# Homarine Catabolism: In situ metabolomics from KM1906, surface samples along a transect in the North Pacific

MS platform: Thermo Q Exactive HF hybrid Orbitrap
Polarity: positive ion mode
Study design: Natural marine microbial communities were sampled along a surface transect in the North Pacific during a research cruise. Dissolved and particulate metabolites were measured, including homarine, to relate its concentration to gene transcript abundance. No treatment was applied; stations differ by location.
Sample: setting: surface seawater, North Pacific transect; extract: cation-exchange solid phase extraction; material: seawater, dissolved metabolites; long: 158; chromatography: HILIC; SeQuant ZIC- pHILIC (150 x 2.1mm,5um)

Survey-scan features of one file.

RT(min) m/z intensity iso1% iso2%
2.00 149.096 8.2e4 - -
2.00 121.086 7.5e4 - -
2.00 85.065 6.1e4 - -
2.00 180.175 5.5e4 - -
2.00 208.170 4.3e4 - -
2.00 192.065 4.2e4 - -
2.00 199.144 3.6e4 - -
2.00 266.173 3.6e4 - -
2.00 177.102 2.9e4 - -
2.00 97.051 2.9e4 - -
2.01 121.101 7.8e4 - -
2.01 220.154 5.9e4 - -
2.01 225.110 5.5e4 - -
2.01 150.085 3.4e4 - -
2.01 228.232 3.2e4 - -
2.01 91.051 2.7e4 - -
2.01 70.041 2.6e4 - -
2.01 203.139 2.5e4 - -
2.01 237.123 2.0e4 - -
2.03 342.107 4.2e4 - -
2.03 224.128 2.7e4 - -
2.03 234.206 2.6e4 - -
2.03 279.134 2.0e4 - -
2.04 141.113 8.5e4 - -
2.04 211.087 6.8e4 - -
2.04 129.091 2.8e4 - -
2.04 107.967 2.4e4 - -
2.06 142.086 5.9e4 - -
2.06 181.133 3.2e4 - -
2.06 214.180 2.7e4 - -
2.06 453.344 2.6e4 - -
2.06 185.128 2.6e4 - -
2.06 264.160 2.2e4 - -
2.08 157.083 5.9e4 - -
2.08 191.091 3.6e4 - -
2.08 155.070 2.5e4 - -
2.09 127.039 5.9e4 - -
2.09 189.113 5.1e4 - -
2.09 312.040 3.1e4 - -
2.09 388.212 2.6e4 - -
2.09 296.170 1.8e4 - -
2.11 264.066 7.2e4 - -
2.11 72.045 2.6e4 - -
2.11 209.129 2.5e4 - -
2.11 536.166 2.5e4 - -
2.11 126.128 1.9e4 - -
2.12 274.212 7.9e4 - -
2.12 490.058 7.7e4 - -
2.12 115.089 7.6e4 - -
2.12 196.087 6.9e4 - -
2.12 520.355 6.8e4 - -
2.12 145.076 5.5e4 - -
2.12 466.982 5.4e4 - -
2.12 536.210 5.2e4 - -
2.12 158.071 5.1e4 - -
2.12 240.181 4.6e4 - -
2.12 151.087 4.4e4 - -
2.12 141.102 4.4e4 - -
2.12 160.133 4.3e4 - -
2.12 134.071 3.6e4 - -
2.12 215.139 2.9e4 - -
2.12 249.066 2.7e4 - -
2.12 167.070 2.6e4 - -
2.12 71.069 2.3e4 - -
2.12 193.002 2.2e4 - -
2.12 239.984 2.1e4 - -
2.14 143.118 7.9e4 - -
2.14 513.134 5.8e4 - -
2.14 343.295 5.3e4 - -
2.14 291.137 4.8e4 - -
2.14 183.113 3.9e4 - -
2.14 284.978 3.3e4 - -
2.14 177.112 2.9e4 - -
2.14 288.113 2.7e4 - -
2.14 475.298 2.5e4 - -
2.14 239.128 2.4e4 - -
2.15 240.123 2.8e4 - -
2.17 136.103 9.0e4 - -
2.17 113.079 7.1e4 - -
2.17 184.097 5.6e4 - -
2.17 140.071 4.5e4 - -
2.17 186.055 3.2e4 - -
2.17 84.081 2.8e4 - -
2.17 112.112 2.1e4 - -
2.17 68.050 1.8e4 - -
2.18 181.026 4.5e4 - -
2.20 269.958 6.2e4 - -
2.20 195.113 5.7e4 - -
2.20 119.086 3.5e4 - -
2.20 147.080 2.9e4 - -
2.20 165.139 2.1e4 - -
2.21 267.961 7.1e4 - -
2.21 234.170 6.8e4 - -
2.21 133.076 4.8e4 - -
2.21 127.087 4.1e4 - -
2.21 109.076 3.5e4 - -
2.21 262.144 3.1e4 - -
2.21 167.118 3.0e4 - -
2.21 163.087 2.9e4 - -
2.23 197.129 8.7e4 - -
2.23 171.102 8.7e4 - -
2.23 187.144 8.1e4 - -
2.23 116.017 8.0e4 - -
2.23 248.071 7.3e4 - -
2.23 150.085 7.3e4 - -
2.23 139.087 7.2e4 - -
2.23 210.106 6.8e4 - -
2.23 173.117 6.2e4 - -
2.23 254.046 5.3e4 - -
2.23 346.175 5.0e4 - -
2.23 230.970 4.9e4 - -
2.23 182.080 4.3e4 - -
2.23 191.084 4.2e4 - -
2.23 105.045 4.0e4 - -
2.23 276.066 3.9e4 - -
2.23 169.097 3.7e4 - -
2.23 244.264 3.7e4 - -
2.23 167.082 3.7e4 - -
2.23 209.129 3.5e4 - -
2.23 181.097 3.3e4 - -
2.23 251.138 3.3e4 - -
2.23 210.113 3.1e4 - -
2.23 229.072 3.0e4 - -
2.23 213.123 2.7e4 - -
2.23 187.126 2.2e4 - -
2.24 183.102 8.8e4 - -
2.24 242.045 8.6e4 - -
2.24 232.154 8.4e4 - -
2.24 215.045 8.2e4 - -
2.24 421.093 7.4e4 - -
2.24 199.050 7.3e4 - -
2.24 137.096 7.2e4 - -
2.24 137.071 7.2e4 - -
2.24 256.166 6.7e4 - -
2.24 157.086 6.6e4 - -
2.24 220.154 6.6e4 - -
2.24 264.181 6.2e4 - -
2.24 208.097 6.0e4 - -
2.24 196.097 5.6e4 - -
2.24 187.097 5.4e4 - -
2.24 170.154 5.3e4 - -
2.24 265.061 5.2e4 - -
2.24 225.135 5.1e4 - -
2.24 204.123 5.0e4 - -
2.24 229.118 5.0e4 - -
2.24 201.112 4.7e4 - -
2.24 222.113 4.7e4 - -
2.24 139.075 4.3e4 - -
2.24 223.108 4.3e4 - -
2.24 241.105 4.2e4 - -
2.24 216.123 4.2e4 - -
2.24 237.066 4.1e4 - -
2.24 212.128 4.0e4 - -
2.24 129.102 3.9e4 - -
2.24 202.050 3.9e4 - -
2.24 312.229 3.6e4 - -
2.24 106.066 3.6e4 - -
2.24 83.050 3.6e4 - -
2.24 187.087 3.5e4 - -
2.24 216.095 3.5e4 - -
2.24 138.085 3.5e4 - -
2.24 196.133 3.4e4 - -
2.24 128.071 3.2e4 - -
2.24 178.086 3.1e4 - -
2.24 228.123 3.0e4 - -
2.24 256.154 3.0e4 - -
2.24 225.123 3.0e4 - -
2.24 128.050 2.9e4 - -
2.24 221.071 2.8e4 - -
2.24 227.512 2.8e4 - -
2.24 157.097 2.7e4 - -
2.24 114.105 2.5e4 - -
2.24 184.038 2.5e4 - -
2.24 236.128 2.3e4 - -
2.26 248.164 8.2e4 - -
2.26 82.066 8.1e4 - -
2.26 315.301 7.6e4 - -
2.26 315.158 6.0e4 - -
2.26 211.108 5.9e4 - -
2.26 110.072 5.0e4 - -
2.26 194.045 4.7e4 - -
2.26 111.044 4.6e4 - -
2.26 280.176 4.3e4 - -
2.26 193.134 4.3e4 - -
2.26 255.076 3.7e4 - -
2.26 138.066 3.4e4 - -
2.26 218.139 2.8e4 - -
2.26 164.071 2.6e4 - -
2.27 217.107 6.8e4 - -
2.29 230.248 8.8e4 - -
2.31 166.050 4.0e4 - -
2.31 193.095 2.9e4 - -
2.31 186.055 2.4e4 - -
2.31 382.130 1.8e4 - -
2.32 235.081 3.5e4 - -
2.32 168.946 2.8e4 - -
2.32 123.041 2.2e4 - -
2.32 140.959 1.8e4 - -
2.34 111.056 7.5e4 - -
2.34 328.164 4.2e4 - -
